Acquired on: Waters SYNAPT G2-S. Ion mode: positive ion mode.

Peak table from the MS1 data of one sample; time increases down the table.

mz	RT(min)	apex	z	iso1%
115.039	1.27	5.1e2	-	-
184.097	1.28	8.9e3	-	-
260.149	1.28	6.4e3	-	-
438.197	1.28	3.3e3	-	-
168.065	1.28	3.1e3	-	-
333.112	1.28	2.6e3	-	-
478.226	1.28	2.4e3	-	-
456.207	1.28	1.6e3	-	-
156.078	1.28	8.5e2	-	-
529.226	1.28	8.2e2	-	-
288.202	1.28	7.3e2	-	-
495.096	1.28	4.6e2	-	-
320.144	1.28	4.5e2	-	-
162.022	1.30	5.6e3	-	-
167.118	1.30	1.8e3	-	-
384.188	1.30	8.0e2	-	-
530.234	1.30	7.7e2	-	-
227.140	1.30	7.4e2	-	-
226.069	1.32	4.8e3	-	-
414.200	1.32	9.4e2	-	-
354.078	1.32	6.5e2	-	-
290.123	1.32	6.3e2	-	-
198.076	1.33	6.7e3	-	-
226.119	1.33	5.5e3	-	-
160.077	1.33	4.6e3	-	-
162.055	1.33	4.4e3	-	-
136.076	1.33	3.8e3	-	-
195.077	1.33	3.7e3	-	-
322.106	1.33	3.6e3	-	-
293.114	1.33	3.3e3	-	-
187.108	1.33	3.3e3	-	-
160.097	1.33	3.1e3	-	-
237.123	1.33	2.8e3	-	-
134.060	1.33	2.6e3	-	-
180.066	1.33	2.1e3	-	-
357.176	1.33	2.0e3	-	-
188.092	1.33	1.9e3	-	-
228.085	1.33	1.8e3	-	-
119.049	1.33	1.7e3	-	-
276.109	1.33	1.5e3	-	-
202.086	1.33	1.5e3	-	-
241.083	1.33	1.4e3	-	-
341.047	1.33	1.1e3	-	-
304.097	1.33	8.6e2	-	-
358.114	1.33	8.1e2	-	-
124.040	1.33	6.8e2	-	-
232.118	1.33	5.2e2	-	-
167.072	1.35	8.7e3	-	-
298.114	1.35	8.7e3	1	22
265.085	1.35	4.2e3	-	-
132.012	1.35	3.8e3	-	-
399.125	1.35	2.4e3	-	-
419.213	1.35	1.9e3	-	-
222.123	1.35	1.8e3	-	-
147.044	1.35	1.6e3	-	-
312.112	1.35	1.3e3	-	-
171.077	1.35	1.0e3	-	-
174.058	1.35	8.9e2	-	-
239.100	1.38	7.3e3	-	-
584.266	1.38	6.3e3	1	30
211.108	1.38	4.9e3	-	-
167.081	1.38	4.7e3	-	-
175.107	1.38	4.0e3	-	-
269.095	1.38	3.4e3	-	-
139.087	1.38	3.3e3	-	-
130.087	1.38	3.0e3	-	-
193.097	1.38	3.0e3	-	-
194.081	1.38	2.7e3	-	-
110.035	1.38	2.6e3	-	-
191.081	1.38	2.5e3	-	-
241.118	1.38	2.2e3	-	-
137.108	1.38	1.9e3	-	-
214.072	1.38	1.8e3	-	-
129.102	1.38	1.6e3	-	-
279.094	1.38	1.5e3	-	-
270.096	1.38	1.4e3	-	-
109.029	1.38	1.4e3	-	-
247.075	1.38	1.2e3	-	-
148.076	1.38	1.0e3	-	-
177.055	1.38	1.0e3	-	-
165.066	1.38	8.3e2	-	-
287.123	1.38	5.9e2	-	-
136.062	1.40	7.9e3	-	-
244.118	1.40	7.4e3	-	-
196.097	1.40	7.3e3	-	-
282.146	1.40	6.6e3	-	-
210.076	1.40	6.3e3	-	-
182.081	1.40	4.0e3	-	-
170.081	1.40	3.9e3	-	-
251.102	1.40	3.8e3	-	-
136.040	1.40	3.8e3	-	-
198.112	1.40	3.4e3	-	-
153.102	1.40	3.2e3	-	-
178.086	1.40	3.1e3	-	-
174.092	1.40	3.0e3	-	-
216.086	1.40	2.6e3	-	-
168.102	1.40	2.4e3	-	-
413.190	1.40	2.2e3	-	-
342.118	1.40	1.7e3	-	-
238.069	1.40	1.6e3	-	-
125.071	1.40	1.5e3	-	-
186.076	1.40	1.1e3	-	-
260.112	1.40	1.0e3	-	-
271.074	1.40	8.4e2	-	-
334.160	1.40	6.6e2	-	-
265.121	1.41	7.9e3	-	-
250.093	1.41	7.3e3	-	-
118.087	1.41	6.9e3	-	-
598.281	1.41	6.4e3	-	-
230.102	1.41	5.7e3	-	-
268.165	1.41	5.4e3	-	-
162.022	1.41	4.9e3	-	-
272.112	1.41	4.0e3	-	-
553.261	1.41	3.8e3	-	-
198.124	1.41	2.2e3	-	-
240.086	1.41	1.7e3	-	-
135.092	1.41	1.5e3	-	-
179.082	1.41	1.0e3	-	-
160.061	1.41	9.4e2	-	-
241.128	1.41	8.8e2	-	-
252.087	1.41	6.6e2	-	-
194.067	1.43	8.1e3	-	-
163.087	1.43	6.4e3	-	-
122.060	1.43	5.9e3	-	-
511.250	1.43	5.6e3	-	-
150.058	1.43	5.4e3	-	-
212.091	1.43	5.3e3	-	-
269.149	1.43	5.1e3	-	-
247.108	1.43	3.8e3	-	-
213.087	1.43	3.3e3	-	-
215.139	1.43	2.3e3	-	-
310.175	1.43	2.3e3	-	-
269.113	1.43	9.7e2	-	-
178.050	1.45	8.0e3	-	-
189.123	1.45	8.0e3	-	-
171.065	1.45	7.6e3	-	-
311.074	1.45	7.5e3	-	-
253.116	1.45	7.0e3	-	-
160.042	1.45	6.5e3	-	-
290.150	1.45	5.7e3	-	-
296.160	1.45	4.1e3	-	-
245.095	1.45	2.3e3	-	-
249.123	1.45	2.0e3	-	-
332.170	1.45	1.6e3	-	-
377.149	1.45	1.6e3	-	-
139.039	1.45	1.4e3	-	-
111.044	1.45	1.4e3	-	-
345.130	1.45	9.2e2	-	-
297.092	1.45	7.7e2	-	-
195.113	1.47	8.5e3	-	-
315.155	1.47	7.0e3	1	14
156.102	1.47	6.7e3	-	-
261.145	1.47	6.2e3	-	-
244.062	1.47	5.8e3	-	-
311.160	1.47	4.2e3	-	-
292.118	1.47	4.1e3	-	-
204.068	1.47	3.6e3	-	-
322.176	1.47	2.7e3	-	-
331.150	1.47	2.5e3	-	-
101.060	1.47	2.2e3	-	-
312.155	1.47	2.1e3	-	-
223.108	1.47	2.1e3	-	-
264.123	1.47	1.9e3	-	-
200.092	1.47	1.8e3	-	-
182.118	1.47	1.5e3	-	-
149.108	1.47	1.3e3	-	-
205.052	1.47	1.2e3	-	-
345.167	1.47	8.9e2	-	-
245.122	1.47	8.1e2	-	-
217.098	1.47	7.5e2	-	-
375.223	1.48	5.8e3	-	-
209.092	1.48	5.4e3	-	-
323.160	1.48	5.3e3	-	-
271.129	1.48	4.9e3	-	-
194.118	1.48	4.8e3	-	-
256.118	1.48	4.6e3	-	-
190.087	1.48	4.5e3	-	-
283.110	1.48	4.3e3	1	27
180.067	1.48	3.8e3	-	-
207.113	1.48	3.4e3	-	-
164.071	1.48	3.3e3	-	-
221.092	1.48	2.7e3	-	-
282.097	1.48	2.4e3	-	-
230.048	1.48	2.0e3	-	-
175.087	1.48	1.7e3	-	-
328.150	1.48	1.6e3	-	-
116.071	1.50	8.5e3	-	-
313.140	1.50	6.0e3	-	-
124.076	1.50	5.3e3	-	-
309.143	1.50	5.1e3	-	-
225.123	1.50	5.1e3	-	-
183.065	1.50	5.0e3	-	-
142.087	1.50	4.8e3	-	-
340.187	1.50	4.4e3	-	-
165.055	1.50	4.2e3	-	-
136.076	1.50	4.0e3	-	-
183.077	1.50	3.6e3	-	-
257.149	1.50	2.9e3	-	-
112.076	1.50	2.7e3	-	-
122.026	1.50	2.2e3	-	-
